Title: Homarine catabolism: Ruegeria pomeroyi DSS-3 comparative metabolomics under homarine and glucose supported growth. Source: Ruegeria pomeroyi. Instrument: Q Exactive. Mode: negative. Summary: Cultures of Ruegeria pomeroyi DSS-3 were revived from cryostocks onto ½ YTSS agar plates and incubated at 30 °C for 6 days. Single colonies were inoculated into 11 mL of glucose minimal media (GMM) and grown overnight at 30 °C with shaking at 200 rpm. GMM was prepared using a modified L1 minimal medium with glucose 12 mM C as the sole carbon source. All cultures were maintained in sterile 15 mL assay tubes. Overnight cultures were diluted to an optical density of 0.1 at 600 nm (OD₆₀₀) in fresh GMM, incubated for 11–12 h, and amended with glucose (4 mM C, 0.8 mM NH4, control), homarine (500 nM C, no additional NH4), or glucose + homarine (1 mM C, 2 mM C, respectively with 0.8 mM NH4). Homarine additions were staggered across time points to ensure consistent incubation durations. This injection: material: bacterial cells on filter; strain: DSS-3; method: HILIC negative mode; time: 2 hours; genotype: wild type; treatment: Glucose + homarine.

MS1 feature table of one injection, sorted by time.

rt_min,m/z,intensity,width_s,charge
3.97,123.0666,3.8e4,8,-
3.98,61.0169,1.7e5,5,-
3.98,78.9177,4.4e4,29,-
3.98,61.0055,3.6e4,5,-
4.00,192.0521,9.9e4,20,-
4.00,101.0233,6.6e4,19,-
4.00,116.0243,6.0e4,27,-
4.00,140.9851,4.6e4,24,-
4.02,111.0189,1.3e5,11,-
4.02,112.0141,6.1e4,29,-
4.02,336.8988,6.0e4,11,-
4.02,206.1626,3.7e4,36,-
4.03,232.9244,2.9e5,71,-
4.03,208.9342,7.7e4,9,-
4.03,283.6375,4.1e4,145,-
4.03,129.0547,4.0e4,11,-
4.03,174.9614,3.6e4,12,-
4.05,292.8917,1.4e5,66,-
4.05,195.9055,4.1e4,10,-
4.05,474.2860,3.8e4,40,-
4.06,160.0508,6.4e4,26,-
4.06,339.1999,3.9e4,21,-
4.08,61.0166,2.3e5,8,-
4.08,157.0113,5.4e4,10,-
4.08,171.1019,4.1e4,20,-
4.09,61.1154,1.3e5,38,-
4.09,156.9433,5.4e4,38,-
4.11,61.0270,4.3e4,14,-
4.13,121.0509,2.7e5,18,-
4.13,150.0664,2.1e5,17,-
4.13,111.0552,1.6e5,16,-
4.13,66.0085,1.4e5,18,-
4.13,186.0779,1.4e5,25,-
4.13,162.0665,1.1e5,29,-
4.13,177.0775,1.0e5,7,-
4.13,185.0824,5.7e4,27,-
4.13,138.0299,5.3e4,29,-
4.13,191.0569,4.1e4,9,-
4.13,201.0775,3.9e4,9,-
4.14,214.0814,1.2e5,28,-
4.14,123.0189,6.2e4,8,-
4.14,148.0620,4.8e4,19,-
4.14,140.0456,4.1e4,6,-
4.14,164.0822,3.6e4,10,-
4.16,233.9240,5.4e4,67,-
4.17,107.0433,2.5e5,18,-
4.17,89.0133,6.3e4,55,-
4.17,146.0350,6.2e4,34,-
4.17,158.0716,5.4e4,26,-
4.17,110.0429,5.4e4,19,-
4.17,156.0558,4.0e4,15,-
4.17,98.0349,3.8e4,5,-
4.17,115.0290,3.5e4,9,-
4.20,61.0359,9.6e4,35,-
4.20,228.0888,3.6e4,9,-
4.22,225.0890,4.2e4,14,-
4.24,93.0082,1.3e5,30,-
4.24,200.0937,6.2e4,27,-
4.24,160.0620,5.8e4,13,-
4.24,61.0258,4.1e4,29,-
4.24,204.0887,3.9e4,14,-
4.25,76.0109,4.0e4,15,-
4.28,187.0619,6.5e4,27,-
4.28,164.0457,4.2e4,14,-
4.28,104.0242,3.9e4,7,-
4.30,171.0669,2.1e5,17,-
4.30,123.0189,4.6e4,5,-
4.30,98.0348,4.5e4,8,-
4.30,120.0192,4.1e4,6,-
4.32,82.0399,4.3e5,19,-
4.32,127.0502,4.2e4,20,-
4.33,69.0082,9.2e4,17,-
4.33,174.0778,8.1e4,7,-
4.33,213.0892,7.2e4,7,-
4.33,84.0191,5.2e4,4,-
4.33,85.0395,5.1e4,34,-
4.33,133.0591,5.0e4,19,-
4.33,112.0392,4.8e4,14,-
4.33,140.0456,4.2e4,5,-
4.33,114.9351,3.5e4,15,-
4.35,133.0510,2.7e5,8,-
4.35,107.0239,1.5e5,29,-
4.35,76.9868,6.3e4,4,-
4.35,117.0182,5.3e4,107,-
4.35,135.0303,4.5e4,24,-
4.35,132.0194,3.8e4,14,-
4.36,216.0886,5.9e4,8,-
4.36,92.0323,4.9e4,11,-
4.38,61.9981,1.0e5,175,-
4.38,265.1577,3.7e4,10,-
4.39,61.0171,2.1e5,8,-
4.39,257.9356,4.7e4,8,-
4.39,61.0264,4.0e4,6,-
4.41,100.9449,1.9e5,25,-
4.41,61.0166,1.5e5,15,-
4.41,115.0057,5.8e4,39,-
4.43,214.0801,1.2e5,82,-
4.43,123.8861,3.8e4,7,-
4.44,313.9312,2.8e5,32,-
4.44,135.0966,1.2e5,34,-
